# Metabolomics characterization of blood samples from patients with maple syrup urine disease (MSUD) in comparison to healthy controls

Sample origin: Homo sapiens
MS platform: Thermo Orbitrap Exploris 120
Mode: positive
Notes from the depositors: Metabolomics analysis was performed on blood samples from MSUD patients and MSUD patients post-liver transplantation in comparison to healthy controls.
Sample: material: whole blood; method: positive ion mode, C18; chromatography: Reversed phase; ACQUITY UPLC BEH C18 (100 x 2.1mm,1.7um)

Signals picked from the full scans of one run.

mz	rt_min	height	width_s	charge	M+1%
215.9573	7.61	7.4e6	4	-	-
221.1594	7.61	7.4e6	8	-	-
231.1249	7.61	7.4e6	8	-	-
349.9736	7.61	5.5e6	3	-	-
158.0589	7.61	5.3e6	8	-	-
162.1027	7.61	4.3e6	6	-	-
165.0507	7.61	3.7e6	12	-	-
234.9884	7.61	3.7e6	6	-	-
424.9247	7.61	3.7e6	6	-	-
379.9655	7.61	3.5e6	2	-	-
377.9686	7.61	3.3e6	2	-	-
123.0147	7.61	3.3e6	7	-	-
128.0221	7.61	2.8e6	4	-	-
141.0562	7.62	9.9e6	7	-	-
237.0202	7.62	7.7e6	5	-	-
225.1443	7.62	7.5e6	8	-	-
179.0537	7.62	7.3e6	8	-	-
190.0741	7.62	7.1e6	9	-	-
405.8937	7.62	6.1e6	4	-	-
403.8962	7.62	4.2e6	6	-	-
141.0589	7.62	4.1e6	6	-	-
148.0508	7.62	3.7e6	8	-	-
407.8914	7.62	2.9e6	2	-	-
299.9450	7.62	1.4e7	4	1	33
82.5512	7.62	7.4e6	6	-	-
310.9748	7.62	6.5e6	3	-	-
269.0101	7.62	6.3e6	5	-	-
200.0616	7.62	5.6e6	3	-	-
176.0891	7.62	4.7e6	8	-	-
181.0306	7.62	4.5e6	4	-	-
186.0609	7.62	4.5e6	9	-	-
435.2342	7.62	4.3e6	7	-	-
95.5427	7.62	4.1e6	9	-	-
184.0816	7.62	3.9e6	8	-	-
100.0503	7.62	3.7e6	16	-	-
177.0969	7.62	3.4e6	11	-	-
200.0821	7.62	3.2e6	6	-	-
473.8688	7.62	3.0e6	4	-	-
302.0564	7.62	2.9e6	4	-	-
124.0374	7.62	2.8e6	10	-	-
113.1074	7.62	2.6e6	10	-	-
220.9806	7.62	2.4e6	6	-	-
239.0176	7.62	2.3e6	4	-	-
222.5665	7.62	2.1e6	6	-	-
356.9999	7.62	2.0e6	3	-	-
309.9737	7.63	1.6e7	3	-	-
182.9624	7.63	1.5e7	4	-	-
423.9537	7.63	1.2e7	3	-	-
140.5259	7.63	9.7e6	5	-	-
97.0012	7.63	9.0e6	6	-	-
232.1209	7.63	8.7e6	6	-	-
415.9225	7.63	8.1e6	4	-	-
424.9549	7.63	7.8e6	3	-	-
268.9474	7.63	7.8e6	2	-	-
218.9833	7.63	6.9e6	6	-	-
203.1292	7.63	6.8e6	7	-	-
318.9760	7.63	5.9e6	6	-	-
432.9559	7.63	5.4e6	5	-	-
416.9238	7.63	4.3e6	5	-	-
89.5453	7.63	4.3e6	6	-	-
240.9525	7.63	4.0e6	5	-	-
183.9636	7.63	3.9e6	5	-	-
385.9302	7.63	3.7e6	3	-	-
444.9830	7.63	3.6e6	3	-	-
395.9591	7.63	3.5e6	3	-	-
387.9972	7.63	3.3e6	3	-	-
319.9770	7.63	3.1e6	4	-	-
275.0818	7.63	2.8e6	4	-	-
198.0847	7.64	1.5e7	8	-	-
256.0510	7.64	1.1e7	5	1	26
160.5506	7.64	9.7e6	4	2	23
99.0294	7.64	9.6e6	7	-	-
181.0819	7.64	9.3e6	10	-	-
413.9248	7.64	8.9e6	5	-	-
329.0047	7.64	8.7e6	3	-	-
288.0409	7.64	8.5e6	4	-	-
425.9518	7.64	8.2e6	3	1	45
207.1074	7.64	8.1e6	6	-	-
200.9728	7.64	7.5e6	4	-	-
209.0253	7.64	7.2e6	4	-	-
228.0563	7.64	6.5e6	5	-	-
158.0660	7.64	6.4e6	6	-	-
162.0792	7.64	6.3e6	7	-	-
217.1155	7.64	6.1e6	11	-	-
249.1542	7.64	6.0e6	12	-	-
130.5219	7.64	5.9e6	6	-	-
442.9846	7.64	5.8e6	3	-	-
114.5585	7.64	5.8e6	9	-	-
115.0115	7.64	5.6e6	5	-	-
360.0021	7.64	5.2e6	4	-	-
184.9604	7.64	5.0e6	4	-	-
179.1126	7.64	4.8e6	10	-	-
184.1016	7.64	4.7e6	4	-	-
130.0405	7.64	4.5e6	10	-	-
414.9260	7.64	4.3e6	4	-	-
377.1927	7.64	4.3e6	6	-	-
258.9188	7.64	4.2e6	4	-	-
124.0608	7.64	4.0e6	10	-	-
361.9998	7.64	3.8e6	6	-	-
330.0059	7.64	3.7e6	3	-	-
198.0609	7.64	3.4e6	11	-	-
433.9573	7.64	3.3e6	4	-	-
270.9452	7.64	3.1e6	3	-	-
131.5206	7.64	2.9e6	4	-	-
269.9482	7.64	2.8e6	2	-	-
175.0687	7.64	2.6e6	2	-	-
168.0504	7.65	1.5e7	9	-	-
153.0391	7.65	1.4e7	7	-	-
91.0451	7.65	1.1e7	10	-	-
154.0359	7.65	1.0e7	8	-	-
95.0489	7.65	7.1e6	1	-	-
157.0708	7.65	6.9e6	8	-	-
119.0554	7.65	6.5e6	17	-	-
92.0431	7.65	6.3e6	6	-	-
131.0373	7.65	6.0e6	7	-	-
311.9711	7.65	6.0e6	4	-	-
159.0558	7.65	4.8e6	12	-	-
434.9537	7.65	4.5e6	5	-	-
337.9684	7.65	3.8e6	2	-	-
303.9396	7.65	2.9e6	5	-	-
219.9841	7.65	2.7e6	6	-	-
217.0918	7.65	2.4e6	6	-	-
190.0975	7.65	1.5e7	7	-	-
95.0474	7.65	1.3e7	6	-	-
71.0296	7.65	9.6e6	10	-	-
104.0625	7.65	9.6e6	5	-	-
101.0450	7.65	9.6e6	6	-	-
84.0380	7.65	9.5e6	6	-	-
111.0122	7.65	7.7e6	7	-	-
83.0477	7.65	6.7e6	3	-	-
170.0745	7.65	6.1e6	10	-	-
117.0398	7.65	5.7e6	15	-	-
92.5415	7.65	5.3e6	11	-	-
104.0493	7.65	4.7e6	8	-	-
139.0307	7.65	2.9e6	8	-	-
406.8945	7.65	2.8e6	6	-	-
112.0684	7.65	2.6e6	7	-	-
307.0714	7.65	2.4e6	6	-	-
404.8968	7.65	2.2e6	5	-	-
73.5209	7.65	1.9e6	8	-	-
129.0421	7.65	1.8e6	3	-	-
102.5530	7.66	1.4e7	12	-	-
83.0150	7.66	1.2e7	10	-	-
94.0498	7.66	8.7e6	3	-	-
94.0511	7.66	4.9e6	4	-	-
165.0673	7.66	4.8e6	8	-	-
163.0996	7.66	4.7e6	7	-	-
239.9661	7.66	3.6e6	6	-	-
151.5357	7.66	3.6e6	6	-	-
170.0493	7.66	3.0e6	5	-	-
317.9553	7.66	2.5e6	6	-	-
319.9531	7.66	2.5e6	4	-	-
524.2901	7.66	2.4e6	3	-	-
134.0423	7.66	1.9e6	4	-	-
184.9853	7.67	1.1e7	5	-	-
139.9878	7.67	8.2e6	4	-	-
151.0018	7.67	5.5e6	13	-	-
99.5125	7.67	4.3e6	4	-	-
140.9955	7.67	4.0e6	5	-	-
141.9832	7.67	3.8e6	4	-	-
158.0487	7.67	3.2e6	8	-	-
289.9946	7.67	3.1e6	6	-	-
330.9416	7.67	2.7e6	5	-	-
303.0599	7.67	2.4e6	3	-	-
106.0380	7.67	2.0e6	8	-	-
123.0157	7.67	2.0e6	7	-	-
112.0181	7.68	7.6e6	3	-	-
174.9565	7.68	5.8e6	4	-	-
105.0613	7.68	3.4e6	7	-	-
186.9807	7.68	3.2e6	6	-	-
176.9524	7.68	3.2e6	3	-	-
223.0926	7.68	3.1e6	3	-	-
300.0232	7.68	2.8e6	5	-	-
140.0380	7.68	2.2e6	8	-	-
245.1355	7.68	2.1e6	5	-	-
100.5102	7.68	1.7e6	2	-	-
90.5262	7.68	1.4e7	13	-	-
81.5210	7.68	7.9e6	13	-	-
99.5314	7.68	3.6e6	3	-	-
139.0178	7.68	3.3e6	10	-	-
287.0136	7.68	3.0e6	6	-	-
291.0072	7.68	2.9e6	10	-	-
247.9556	7.68	2.8e6	9	-	-
270.9636	7.68	2.5e6	4	-	-
284.0209	7.68	2.3e6	7	-	-
356.2634	7.68	2.1e6	7	-	-
91.0144	7.68	1.6e6	4	-	-
112.9785	7.68	1.6e6	6	-	-
268.9838	7.68	1.5e6	9	-	-
400.2819	7.68	1.4e6	5	-	-
472.3468	7.69	2.8e6	5	-	-
186.0435	7.70	1.2e7	7	-	-
285.0164	7.70	7.2e6	7	-	-
97.9916	7.70	4.7e6	11	-	-
414.3050	7.70	3.9e6	9	-	-
70.0131	7.70	2.4e6	5	-	-
208.9545	7.70	1.7e6	11	-	-
205.0743	7.70	1.6e6	8	-	-
244.9575	7.71	1.4e7	10	-	-
209.0516	7.71	2.7e6	5	-	-
